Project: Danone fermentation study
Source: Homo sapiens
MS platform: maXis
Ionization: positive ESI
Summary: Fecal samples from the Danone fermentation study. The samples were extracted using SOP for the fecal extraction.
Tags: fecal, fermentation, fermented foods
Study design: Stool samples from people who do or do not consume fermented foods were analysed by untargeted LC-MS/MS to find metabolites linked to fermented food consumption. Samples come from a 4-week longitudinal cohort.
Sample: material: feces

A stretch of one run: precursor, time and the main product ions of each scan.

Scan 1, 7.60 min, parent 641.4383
peak_mz	Relative
81.0287	3
87.0410	2
118.0937	3
147.1195	2
148.1180	3
175.1328	5
186.1225	5
197.1097	3
207.1389	3
266.1949	3
273.1880	5
277.1226	2
281.2674	3
309.2202	3
313.1719	3
325.1687	2
325.2011	16
326.1910	3
337.1031	7
338.0874	3
371.3419	3
383.3152	4
401.2842	2
585.4312	2
623.4345	3
638.9547	10
639.4574	8
641.4362	100

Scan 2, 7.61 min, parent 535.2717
peak_mz	Relative
134.1143	3
142.0294	9
282.2802	5
299.3086	4
405.2138	10
406.2228	7
407.2238	3
419.1884	4
421.2393	5
433.2101	4
433.2374	3
434.2151	4
434.2496	6
435.2523	7
447.2133	8
447.2372	8
448.2262	6
449.2260	5
450.2321	5
461.2352	4
463.2382	3
494.3370	3
506.2403	4
507.2822	9
509.2891	4
533.2505	4
533.3648	12
535.2726	100

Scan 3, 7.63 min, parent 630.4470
peak_mz	Relative
81.0326	23
99.0831	23
117.0909	100
133.0859	12
157.1239	12
175.1358	40
186.1234	35
187.1265	11
215.1444	38
216.1486	11
233.1794	21
251.1900	12
273.1876	15
322.2109	12
331.2344	10
335.2154	15
367.1159	10
407.3043	14
411.1378	11
427.3071	10
429.2805	16
471.3306	10
481.2726	11
525.2774	12
619.3961	33
619.9043	25
627.4302	29
628.3967	16

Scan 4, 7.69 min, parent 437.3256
peak_mz	Relative
85.0630	3
108.0881	3
121.1010	3
132.9998	3
149.1429	5
152.1127	3
163.0762	4
184.0700	3
215.1744	5
217.2073	3
262.1674	4
272.1525	4
277.1809	3
283.7609	3
299.2037	6
310.2763	3
311.2794	6
312.2691	4
326.2977	3
401.3100	3
401.3512	4
417.3363	3
421.0922	4
421.2807	3
423.2805	4
435.2722	6
435.3860	3
437.3242	100

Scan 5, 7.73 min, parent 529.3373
peak_mz	Relative
117.0913	13
151.0793	33
153.0204	12
195.0643	38
217.1578	12
217.1933	12
223.0615	25
227.0998	24
227.1237	20
239.1344	13
245.1397	27
249.2399	12
251.0567	100
251.1276	15
252.0644	19
269.0606	27
297.1291	23
323.2361	12
325.1308	61
339.2896	44
343.1373	13
353.1970	17
354.2018	12
381.1863	41
382.1892	12
399.1976	13
455.2620	16
527.3813	16

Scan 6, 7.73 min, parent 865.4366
peak_mz	Relative
519.3345	4
551.3163	64
552.3200	14
863.3300	4
863.5255	100

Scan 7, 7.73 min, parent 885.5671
peak_mz	Relative
81.0700	6
87.0451	5
139.1177	5
161.1366	6
323.0800	8
355.2830	5
367.1132	6
383.2764	7
401.2839	10
411.1399	7
412.1436	6
427.3116	5
437.2316	6
445.3075	13
446.3056	5
489.3223	6
490.3377	7
533.3556	11
535.3812	5
551.2925	7
577.3906	5
787.4414	6
864.6048	6
882.5025	7
882.5617	5
883.5554	5
883.6585	6
885.5668	100

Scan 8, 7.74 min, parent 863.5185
peak_mz	Relative
95.0501	3
159.0199	3
160.1234	3
175.1105	2
189.1185	4
191.1802	3
263.1602	3
316.1956	3
357.2530	3
401.2885	4
409.3028	3
438.2546	3
449.2499	5
484.3898	3
533.3613	3
549.3694	6
550.3995	4
551.3243	25
552.3196	9
692.4581	3
715.5059	3
773.4595	3
859.5710	6
859.7382	3
860.5776	6
861.4725	3
861.5616	8
863.5204	100

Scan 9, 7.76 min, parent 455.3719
peak_mz	Relative
81.0670	8
95.0865	12
108.0893	5
121.0632	5
125.0940	11
125.1266	5
127.1092	6
143.1055	6
149.0219	8
155.0216	6
158.1123	6
177.1099	6
190.1650	7
199.1360	8
202.0684	8
240.2431	5
243.0602	7
290.1197	7
304.1560	5
308.2631	7
313.2732	6
327.2214	6
369.2798	6
379.2516	7
409.8409	7
438.3044	5
453.3352	12
455.3671	100

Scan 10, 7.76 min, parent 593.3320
peak_mz	Relative
81.0294	4
113.0614	5
161.1013	4
167.1092	4
176.0767	5
195.1499	4
203.1343	5
210.1192	4
217.1531	4
226.8544	4
301.2649	4
305.2677	4
310.3228	6
323.2171	6
326.3141	4
412.3480	4
421.3511	4
437.2358	6
471.4202	5
537.2617	10
538.2731	9
582.8755	5
590.3994	9
590.4790	6
590.9047	4
591.3317	17
591.4025	9
593.3350	100

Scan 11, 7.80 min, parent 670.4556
peak_mz	Relative
81.0313	4
117.0898	5
125.0970	2
137.1002	3
175.1317	6
186.1245	2
215.1455	3
219.0567	3
233.1804	4
273.1884	4
302.2101	4
365.1280	3
418.2945	3
421.1896	2
432.2807	2
488.4529	3
503.3223	3
505.3437	3
649.4804	3
657.3607	2
660.4578	2
667.4363	7
667.5136	8
667.9836	3
668.3931	5
668.4814	7
668.5316	4
670.4543	100

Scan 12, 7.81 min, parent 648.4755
peak_mz	Relative
87.0431	6
99.0880	7
108.0885	7
117.0905	52
135.0985	7
135.1190	5
175.1362	32
195.1486	5
204.1557	18
215.1818	5
262.1995	5
276.9644	7
293.1007	5
296.1744	5
337.1049	100
337.2260	6
338.1115	19
350.2462	5
367.2825	7
369.2064	5
372.2563	5
375.1949	5
413.3846	5
443.2493	5
641.9100	6
645.4204	7
645.4761	20
648.4768	5

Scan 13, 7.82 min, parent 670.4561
peak_mz	Relative
109.0999	3
117.0942	5
157.1054	2
173.8916	3
175.1353	5
177.1158	2
186.1228	2
215.1477	6
233.1752	3
273.1877	7
325.1980	3
365.1323	3
372.2446	2
389.2464	3
411.2813	2
429.2885	2
491.3906	2
511.3886	2
660.4781	2
667.3885	3
667.4716	5
667.5131	7
667.9789	7
668.3873	3
668.4839	9
668.5228	4
668.7496	2
670.4584	100

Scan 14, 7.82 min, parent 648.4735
peak_mz	Relative
89.0620	5
99.0795	5
101.0957	6
108.0857	7
117.0928	46
135.1175	5
137.1060	7
157.1217	5
166.1294	4
175.0885	6
175.1323	20
204.1519	21
224.1678	4
233.1732	25
234.1884	5
262.7042	4
291.2218	13
295.2103	6
319.1943	5
331.2489	4
337.1038	100
339.1064	6
387.2277	4
413.3713	6
508.4236	4
645.4302	12
645.4633	11
646.4583	6

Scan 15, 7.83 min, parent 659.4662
peak_mz	Relative
101.0957	20
115.0737	11
117.0898	100
118.0956	17
157.0996	16
157.1204	19
175.1345	44
186.1267	30
204.1600	15
215.1446	36
227.1383	13
233.1737	28
244.1679	49
262.1954	11
273.1867	20
302.2063	13
347.2598	12
349.2650	12
371.2234	11
389.2499	21
447.2892	11
487.3235	17
545.3526	12
561.3541	12
563.3771	20
644.4648	18
657.4508	24
659.4682	18

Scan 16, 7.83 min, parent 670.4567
peak_mz	Relative
85.0609	2
87.0415	2
115.0770	2
117.0906	11
125.0953	3
142.1554	2
175.1333	2
186.1254	9
187.1325	3
227.1277	5
233.1809	4
273.1831	4
397.2193	3
415.2355	4
447.2894	3
448.2991	2
481.3568	2
505.3353	2
513.3542	2
563.3896	3
663.9108	2
667.3531	2
667.4365	3
667.5151	9
667.9651	4
668.4747	8
668.5248	4
670.4573	100

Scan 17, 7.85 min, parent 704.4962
peak_mz	Relative
138.0912	5
140.0697	4
158.0796	9
337.1064	4
357.2632	4
365.1331	9
401.2884	7
522.4484	5
524.4412	9
525.4318	4
540.4646	51
541.4679	13
542.3623	4
542.4402	100
543.4446	30
544.4504	7
687.4550	6
701.4624	11
702.4561	4
702.5187	12
704.5014	7

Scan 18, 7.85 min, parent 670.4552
peak_mz	Relative
81.0325	8
101.0719	5
117.0906	8
175.1367	4
186.1213	5
215.1474	8
244.1628	6
273.6943	3
325.2030	4
331.2353	5
365.1331	4
366.1393	3
415.2361	4
445.2889	3
447.2828	4
483.3654	3
510.4688	3
603.3964	3
621.4301	3
651.4495	5
659.4655	3
659.9676	4
667.4342	14
667.5165	15
667.9153	4
667.9767	5
668.5130	7
670.4570	100

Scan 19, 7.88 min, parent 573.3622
peak_mz	Relative
87.0423	7
93.0674	6
148.1207	6
149.0604	7
165.0172	18
171.0309	7
183.0302	19
184.0292	5
189.1090	5
193.0148	13
195.0513	5
211.0264	12
239.0188	7
257.0287	100
258.0311	4
313.0962	26
369.1548	7
387.1682	6
390.3317	5
443.2298	12
475.3360	5
485.2781	6
499.2870	18
570.3171	5
571.2902	4
571.3400	6
571.3796	9
571.8095	4

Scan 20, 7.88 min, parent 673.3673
peak_mz	Relative
101.0725	7
147.1229	6
351.1502	5
407.1980	20
408.2087	6
503.3174	6
512.4301	14
573.3152	5
599.2928	5
617.3055	4
669.4434	7
669.9421	11
669.9991	5
670.3884	5
670.4592	90
670.6445	5
670.9554	100
671.4633	32
673.3707	67

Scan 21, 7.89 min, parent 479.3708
peak_mz	Relative
85.0639	7
110.1059	7
133.0998	6
149.0259	8
175.1490	12
181.1232	7
203.1781	6
205.1667	7
212.2425	6
219.0676	7
223.1338	33
223.2056	6
224.0635	6
224.1296	11
225.7624	6
311.1834	6
327.2078	7
351.2824	7
358.2740	6
364.3472	6
450.2895	6
459.3853	9
460.3859	8
464.3228	7
476.3055	7
477.3228	12
477.3555	11
479.3728	100

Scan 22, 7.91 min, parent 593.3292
peak_mz	Relative
85.0974	6
99.0815	4
105.0325	4
149.0565	10
186.1359	4
199.1354	8
227.1774	4
229.0732	5
238.2277	4
257.0231	10
257.2314	5
310.3197	14
313.0816	5
313.2715	5
335.2118	4
385.2757	5
387.3273	4
395.3194	4
411.3633	4
464.1821	4
528.3868	4
537.2687	6
539.2917	4
582.3704	5
590.4170	8
591.3312	7
591.3892	20
593.3334	100

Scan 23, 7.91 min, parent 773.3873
peak_mz	Relative
131.0863	15
133.0967	17
139.1467	15
151.0867	24
184.0588	15
269.1436	27
271.1590	16
275.0243	27
276.0475	16
276.2021	15
326.1567	15
337.1205	19
363.1882	15
363.2825	16
365.0475	21
431.1035	17
463.2604	24
592.5068	18
628.3990	15
700.3184	16
769.3982	16
769.5158	37
770.5143	18
770.5543	16
771.4821	35
771.5255	21
771.6146	17
773.3944	100

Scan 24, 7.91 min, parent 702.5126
peak_mz	Relative
108.0879	7
137.1371	7
138.0922	15
150.1022	7
174.1100	21
175.1499	7
227.1235	7
305.0682	12
338.1078	9
365.1051	7
445.2460	11
493.8051	7
522.4521	19
523.4490	13
540.4186	8
540.4638	100
541.3818	10
541.4603	21
542.4780	12
686.4818	7
687.4676	7
688.4411	7
692.4623	11
699.3969	7
699.4811	34
700.4395	14
700.4841	13
702.5029	28

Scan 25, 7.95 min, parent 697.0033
peak_mz	Relative
99.0753	30
117.0887	100
138.0885	31
143.0885	31
174.1140	29
215.1413	51
221.1224	30
233.0846	34
243.1159	31
244.1710	74
267.1798	31
273.1959	45
302.2103	34
316.9219	32
338.2467	31
392.3150	34
421.2348	32
447.2832	31
473.3545	33
679.4458	31
681.4465	38
686.9927	38
693.2424	33
693.4988	41
694.4821	72
694.5382	30
695.5027	59
696.9937	64

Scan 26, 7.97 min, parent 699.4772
peak_mz	Relative
117.0861	8
145.1037	5
186.1225	7
203.0691	5
215.1455	7
225.1219	6
233.1807	5
235.1462	7
244.1633	9
273.1855	10
331.2263	5
401.2356	11
409.0281	6
429.3170	5
459.2938	6
522.4542	6
540.4608	10
541.4678	11
673.4047	5
677.4500	5
683.5023	7
687.4739	6
688.4854	11
696.9981	11
697.3522	6
697.3959	6
697.4926	18
699.4720	100

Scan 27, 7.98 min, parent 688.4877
peak_mz	Relative
99.0777	22
117.0917	100
118.0927	26
133.0836	16
155.1028	19
169.0109	14
175.1321	57
176.1342	14
179.0699	18
185.1216	15
186.1253	37
197.0064	19
233.1741	24
244.1696	31
259.2323	15
262.1252	15
262.1991	13
269.1499	16
271.0836	17
273.1902	17
291.2204	25
331.2121	14
331.7350	36
389.2465	29
480.2609	14
497.2783	30
685.4490	20
686.5182	18

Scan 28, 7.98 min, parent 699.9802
peak_mz	Relative
97.0640	3
117.0896	11
175.0775	3
175.1326	8
186.1191	5
187.1563	5
233.1830	4
244.1666	9
337.1030	6
389.2527	5
401.2373	8
505.3311	4
522.4631	4
540.4751	8
641.1440	4
661.4473	4
687.3801	4
688.4788	6
688.9813	4
689.4835	4
695.5740	3
696.0944	4
696.4449	3
697.0059	12
697.3815	3
697.5051	19
697.9999	5
699.9810	100

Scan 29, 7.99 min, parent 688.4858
peak_mz	Relative
81.0298	17
99.0783	22
101.0656	12
101.0987	38
108.0858	12
117.0921	100
175.1334	57
176.1373	13
186.1201	26
215.1445	26
233.1760	31
234.1816	12
244.1675	20
273.1887	19
291.2171	19
331.2323	13
349.2696	12
384.2512	10
389.2539	13
395.2186	10
424.2057	10
447.3018	13
473.8201	10
621.4182	17
633.3117	23
685.4658	29
686.6420	13
688.4848	16

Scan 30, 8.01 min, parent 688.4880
peak_mz	Relative
81.0308	27
81.0689	12
99.0831	16
101.0957	10
115.0739	19
117.0893	100
157.1251	12
175.1327	40
176.1375	10
178.0928	10
186.1233	46
215.1441	41
233.1738	37
244.1688	47
255.1501	11
264.1807	11
273.1895	20
291.2202	10
292.2215	12
302.2061	31
349.2597	11
389.2521	15
404.7281	10
505.3299	21
563.3771	21
633.3025	10
685.4641	15
688.4892	15

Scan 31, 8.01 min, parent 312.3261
peak_mz	Relative
85.1000	3
88.0755	11
131.9965	3
133.9714	3
135.1141	4
139.9870	3
149.0606	28
153.9945	3
213.1613	2
270.1685	3
270.2806	3
273.2202	2
281.0256	2
282.8390	3
310.2705	2
310.3098	5
312.3290	100

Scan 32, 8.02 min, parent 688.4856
peak_mz	Relative
81.0335	20
81.0709	11
99.0815	24
101.0956	20
117.0899	100
137.1084	15
157.1216	30
159.1353	15
175.1325	64
186.1239	64
215.1449	36
233.1766	30
244.1638	35
273.1903	21
273.6969	14
291.2217	24
389.2486	27
407.2966	12
447.2884	19
505.3349	23
526.4486	12
563.3768	11
565.3821	11
619.4003	14
679.4595	23
685.4653	18
686.4890	13
688.4933	27

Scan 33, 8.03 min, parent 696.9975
peak_mz	Relative
99.0824	20
101.0983	18
117.0674	24
117.0908	44
175.1326	67
183.1022	16
186.1246	23
190.1277	20
215.1474	45
233.1806	40
273.1872	42
302.2182	19
302.7074	18
311.2872	18
313.2215	16
329.2015	22
331.2098	16
331.7358	22
545.3643	19
679.4623	22
686.0143	18
687.0134	16
688.4795	26
694.4752	24
694.5304	23
695.3760	18
695.4490	28
696.9953	100

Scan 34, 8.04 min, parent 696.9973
peak_mz	Relative
87.0433	19
99.0806	48
115.0756	27
129.0716	25
143.1066	23
175.1400	24
186.1263	43
206.1360	25
210.9123	20
215.1426	30
243.1627	22
244.1666	33
273.1903	39
302.2120	23
302.7082	33
311.2970	47
313.1997	21
331.1757	20
331.2225	26
447.2946	48
505.3362	42
681.4472	29
688.4872	21
688.9929	22
689.4822	22
693.4517	23
694.5348	25
696.9942	100

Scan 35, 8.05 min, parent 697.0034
peak_mz	Relative
99.0810	59
115.0734	52
117.0918	55
175.1329	55
186.1257	100
217.1569	29
235.1652	38
273.1930	59
279.1613	29
302.2094	43
311.2994	71
353.2248	32
447.2990	84
448.2855	30
456.2757	29
503.3161	29
505.3631	45
619.4141	38
658.4528	34
688.4944	42
688.9948	30
693.3743	29
694.7706	35
695.4434	52
695.5031	32
697.0076	82

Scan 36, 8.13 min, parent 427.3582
peak_mz	Relative
81.0695	5
93.0715	4
97.0649	5
107.0858	5
123.1139	7
129.1024	5
135.1128	9
137.1332	10
139.1443	4
143.0694	7
159.1232	8
163.1151	5
173.0954	5
177.1241	7
201.1662	4
248.2405	4
260.1768	5
291.1950	5
383.3246	5
387.3297	4
407.3643	11
409.3420	4
410.4020	5
411.3578	4
425.2134	13
425.2884	4
425.3366	7
427.3573	100

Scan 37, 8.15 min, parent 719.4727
peak_mz	Relative
93.0712	7
99.0778	8
109.0606	8
117.0925	17
153.0894	8
159.1418	5
175.1323	22
186.1257	24
197.1167	5
227.1288	11
233.1774	13
244.1702	10
273.1879	9
275.2401	6
331.2177	6
338.1078	6
369.2690	6
437.2253	7
440.4941	5
531.3718	11
546.3278	5
556.4655	11
593.3382	6
666.6050	5
716.4645	6
717.4625	23
717.5303	14
719.4703	100

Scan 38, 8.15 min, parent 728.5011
peak_mz	Relative
87.0425	5
117.0917	19
153.0868	4
175.1305	4
186.1274	3
203.1452	4
215.1443	5
215.1678	4
233.1705	8
242.2898	4
274.1819	4
302.2097	6
331.2100	9
415.2545	5
427.2354	5
528.4309	4
537.3959	4
588.8727	4
650.3740	5
665.4479	4
709.4871	4
724.6136	8
725.4186	9
725.4883	13
725.6102	4
726.0218	14
726.5301	11
728.5002	100

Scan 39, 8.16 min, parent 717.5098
peak_mz	Relative
81.0303	22
95.0481	13
101.0989	12
117.0914	100
118.0952	14
175.1331	51
186.1228	50
189.1127	20
215.1438	24
227.1297	38
233.1745	17
244.1623	19
249.1128	12
262.1947	22
273.1906	26
291.2268	14
389.2537	10
397.2149	12
407.3040	12
414.3005	17
415.2254	16
450.3322	10
509.3900	18
563.3846	11
680.4653	10
714.9758	11
715.4664	15
715.5070	26

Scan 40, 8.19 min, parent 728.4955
peak_mz	Relative
81.0318	3
87.0437	4
99.0820	2
117.0931	7
157.1219	2
175.1334	7
215.1469	5
233.1741	3
244.1677	3
264.0684	2
272.9455	2
273.1915	3
302.2078	2
302.7032	2
360.7577	3
389.2668	6
447.2951	4
505.3285	2
552.4901	2
561.3682	2
570.5196	3
621.4117	2
724.9588	5
725.4175	3
725.5309	3
726.0210	16
726.5348	9
728.4991	100

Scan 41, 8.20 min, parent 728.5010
peak_mz	Relative
81.0300	2
99.0830	2
115.0730	2
117.0894	2
175.1369	6
215.1451	6
233.1774	4
244.1701	4
259.1721	2
273.1648	2
302.2067	5
302.7098	2
371.2464	2
389.2633	2
447.2885	2
487.3279	3
505.3289	3
570.5062	3
603.4108	2
621.4210	2
717.5076	2
724.5145	2
724.9883	2
725.4802	4
725.5192	3
726.0178	10
726.5238	17
728.4985	100

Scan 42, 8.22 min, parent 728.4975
peak_mz	Relative
81.0309	2
87.0450	2
101.0972	2
115.0755	4
117.0921	4
118.0999	3
175.1341	5
215.1496	4
244.1696	2
273.1884	3
302.2106	3
331.2128	4
360.2526	2
445.2415	2
447.2990	3
505.3284	5
563.3813	3
621.4201	2
680.4572	3
717.4982	3
718.5051	2
724.9568	5
725.4121	3
725.5015	4
726.0237	12
726.5189	10
726.9767	3
728.4984	100

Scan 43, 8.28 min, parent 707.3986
peak_mz	Relative
87.0474	2
99.0798	2
115.0740	3
117.0918	4
118.0886	2
151.0738	2
166.1277	2
175.1333	3
195.1525	2
204.1583	2
233.1730	3
249.0068	2
287.0300	3
291.2171	2
295.0112	2
315.0248	3
333.0499	2
365.1354	3
389.0966	2
449.2120	2
475.1924	2
505.2736	3
521.2012	2
577.2639	4
651.3395	7
652.3441	4
705.4967	2
707.3981	100

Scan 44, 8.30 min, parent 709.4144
peak_mz	Relative
117.0910	2
175.1289	1
283.1589	1
337.1007	5
338.1053	2
365.1340	4
579.2805	3
651.3333	2
652.3453	2
653.3481	4
654.3579	1
707.3998	32
707.4818	4
709.4139	100

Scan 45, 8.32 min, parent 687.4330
peak_mz	Relative
87.0443	11
177.0188	41
179.0345	38
205.0109	12
207.0276	23
221.0098	14
223.0241	34
225.0419	19
227.1291	22
249.0005	17
251.0188	19
269.0219	8
279.0121	18
297.0255	100
298.0266	22
315.0344	65
316.0394	12
369.0800	10
371.0937	36
397.2266	16
427.1645	42
483.2267	69
484.2281	13
557.2915	25
613.3519	32
614.3585	26
667.4838	17
684.4293	10

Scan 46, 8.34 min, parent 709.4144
peak_mz	Relative
297.0219	2
337.1074	2
365.1341	4
475.1953	2
505.2734	2
577.2626	2
579.2737	4
651.3359	4
652.3375	2
653.3552	6
654.3563	2
655.3580	2
707.3997	37
707.4706	8
707.5269	2
709.4147	100

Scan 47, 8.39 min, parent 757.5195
peak_mz	Relative
101.0979	1
117.0896	2
157.1031	2
175.1333	2
186.1245	4
215.1470	3
233.1699	2
244.1642	2
273.1886	4
302.2098	3
302.7140	1
313.1982	1
331.2250	2
360.2491	1
389.2528	2
447.2902	3
505.3358	3
535.2559	1
563.3806	1
610.3255	1
621.4199	2
746.5393	3
747.0349	3
747.5386	2
754.5184	4
755.0420	19
755.5449	16
757.5194	100

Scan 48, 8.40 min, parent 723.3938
peak_mz	Relative
115.0736	3
117.0905	6
142.9489	3
175.1333	6
195.1421	3
226.9497	3
279.2448	3
327.1563	3
337.1049	3
357.2736	3
385.2389	3
421.2202	5
423.2373	3
481.1269	4
499.1447	5
521.2693	3
547.4058	3
555.2074	8
593.2635	3
593.3394	3
611.2686	12
621.3216	4
667.3322	10
668.3420	7
720.5336	3
721.4003	5
721.4881	4
723.3932	100

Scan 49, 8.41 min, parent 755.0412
peak_mz	Relative
87.0438	13
101.0952	15
117.0899	25
175.1335	21
186.1249	14
215.1477	22
233.1767	20
244.1661	17
273.1883	26
302.2065	30
331.2243	16
389.2514	23
445.2793	12
447.2991	20
505.3394	24
563.3799	26
621.4153	25
679.4633	20
737.5208	13
740.5710	18
746.5284	14
747.0255	13
747.5210	15
751.5322	13
752.4293	14
752.5405	17
753.4834	13
755.0413	100

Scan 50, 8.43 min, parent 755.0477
peak_mz	Relative
99.0813	18
115.0768	14
117.0914	40
175.1353	19
215.1448	11
244.1666	13
260.2427	10
273.1891	11
302.2036	16
313.1978	10
331.2235	19
349.0530	10
387.2355	10
389.2532	26
447.3011	16
505.3327	28
535.2562	17
563.3795	15
564.3801	11
578.5077	15
621.4131	15
679.4612	13
737.4951	11
751.4265	12
752.5551	14
753.4673	13
753.5184	13
755.0424	100

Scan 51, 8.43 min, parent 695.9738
peak_mz	Relative
81.0309	11
83.0880	12
87.0433	84
101.0955	11
109.1026	8
117.0927	12
168.1128	10
198.1246	10
200.1223	24
203.1272	11
227.1313	15
229.1425	12
287.1830	23
379.2489	11
401.2301	9
483.3669	14
619.4207	10
668.0677	11
675.4517	23
692.4611	12
692.9623	10
693.3156	9
693.3832	13
693.4937	30
693.5491	14
694.0028	10
694.4470	13
695.9722	100
